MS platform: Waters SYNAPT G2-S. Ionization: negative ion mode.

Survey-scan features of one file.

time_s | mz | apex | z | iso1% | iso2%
401 | 778.197 | 1.2e3 | 1 | 48 | -
401 | 732.195 | 1.2e3 | - | - | -
401 | 800.183 | 1.1e3 | 1 | 37 | -
401 | 513.356 | 1.1e3 | 1 | 23 | -
401 | 583.253 | 1.1e3 | - | - | -
401 | 513.238 | 1.1e3 | - | - | -
401 | 846.185 | 8.4e2 | - | - | -
401 | 612.191 | 7.9e2 | - | - | -
401 | 652.182 | 6.9e2 | 1 | 57 | -
401 | 680.179 | 6.9e2 | - | - | -
401 | 513.167 | 6.7e2 | - | - | -
401 | 269.138 | 6.6e2 | - | - | -
401 | 193.090 | 6.6e2 | - | - | -
401 | 597.229 | 6.4e2 | - | - | -
401 | 613.195 | 6.2e2 | - | - | -
401 | 513.148 | 5.9e2 | - | - | -
401 | 513.132 | 5.7e2 | - | - | -
401 | 381.191 | 5.4e2 | - | - | -
402 | 570.225 | 4.6e3 | 1 | 25 | 40
402 | 710.211 | 2.4e3 | 1 | 31 | -
402 | 301.119 | 1.9e3 | - | - | -
402 | 260.092 | 1.4e3 | - | - | -
402 | 920.188 | 1.2e3 | - | - | -
402 | 513.331 | 1.1e3 | - | - | -
402 | 1051.529 | 9.9e2 | - | - | -
402 | 513.194 | 8.5e2 | - | - | -
402 | 706.199 | 8.4e2 | - | - | -
402 | 597.243 | 8.2e2 | - | - | -
402 | 513.402 | 6.3e2 | - | - | -
402 | 513.454 | 6.2e2 | - | - | -
402 | 514.224 | 6.0e2 | - | - | -
402 | 328.080 | 5.5e2 | - | - | -
402 | 513.051 | 4.6e2 | - | - | -
402 | 513.473 | 4.3e2 | - | - | -
403 | 324.119 | 1.9e3 | 2 | 29 | -
403 | 255.066 | 1.5e3 | - | - | -
403 | 537.306 | 1.0e3 | - | - | -
404 | 224.093 | 2.7e3 | - | - | -
404 | 579.241 | 1.8e3 | - | - | -
404 | 171.103 | 1.2e3 | - | - | -
404 | 427.070 | 9.7e2 | - | - | -
404 | 255.114 | 9.1e2 | - | - | -
404 | 610.265 | 9.1e2 | - | - | -
404 | 246.074 | 7.1e2 | - | - | -
404 | 239.089 | 6.7e2 | - | - | -
404 | 549.294 | 5.5e2 | - | - | -
406 | 134.061 | 3.7e3 | - | - | -
406 | 139.113 | 2.9e3 | - | - | -
406 | 238.108 | 2.7e3 | - | - | -
406 | 417.075 | 2.0e3 | - | - | -
406 | 349.088 | 1.8e3 | - | - | -
406 | 178.051 | 1.6e3 | - | - | -
406 | 371.070 | 1.5e3 | - | - | -
406 | 273.063 | 1.3e3 | - | - | -
406 | 365.052 | 1.3e3 | - | - | -
406 | 169.123 | 1.1e3 | - | - | -
406 | 409.258 | 1.1e3 | - | - | -
406 | 297.064 | 1.0e3 | - | - | -
406 | 553.048 | 8.2e2 | - | - | -
406 | 325.123 | 7.6e2 | - | - | -
406 | 501.025 | 6.9e2 | - | - | -
406 | 489.320 | 4.6e2 | - | - | -
407 | 257.082 | 3.3e3 | - | - | -
407 | 309.101 | 1.6e3 | - | - | -
407 | 242.943 | 1.5e3 | - | - | -
407 | 530.260 | 1.4e3 | 1 | 49 | -
407 | 528.297 | 4.8e2 | - | - | -
407 | 350.161 | 4.8e2 | - | - | -
407 | 499.270 | 4.7e2 | - | - | -
407 | 102.957 | 4.5e2 | - | - | -
408 | 248.960 | 4.0e3 | - | - | -
408 | 316.947 | 2.4e3 | - | - | -
408 | 130.966 | 1.7e3 | - | - | -
408 | 384.934 | 1.3e3 | - | - | -
408 | 731.323 | 1.2e3 | - | - | -
408 | 378.917 | 1.1e3 | - | - | -
408 | 310.930 | 1.1e3 | - | - | -
408 | 232.924 | 5.6e2 | - | - | -
408 | 526.281 | 5.2e2 | - | - | -
409 | 564.259 | 4.4e3 | 1 | 28 | -
409 | 663.337 | 3.3e3 | 1 | 36 | -
409 | 333.170 | 1.8e3 | 1 | 35 | -
409 | 361.140 | 1.7e3 | 1 | 29 | -
409 | 876.408 | 1.5e3 | - | - | -
409 | 452.921 | 1.1e3 | - | - | -
409 | 700.230 | 6.4e2 | - | - | -
409 | 487.306 | 6.2e2 | - | - | -
409 | 338.160 | 5.9e2 | - | - | -
409 | 632.242 | 5.8e2 | 1 | 58 | -
409 | 588.896 | 5.7e2 | - | - | -
409 | 325.129 | 5.2e2 | - | - | -
409 | 450.880 | 5.2e2 | - | - | -
409 | 446.904 | 5.2e2 | - | - | -
409 | 308.100 | 4.4e2 | - | - | -
409 | 178.933 | 4.0e2 | - | - | -
410 | 494.256 | 4.3e3 | 1 | 29 | -
410 | 335.101 | 3.4e3 | - | - | -
410 | 403.088 | 2.6e3 | - | - | -
410 | 180.973 | 1.7e3 | - | - | -
410 | 649.357 | 1.4e3 | - | - | -
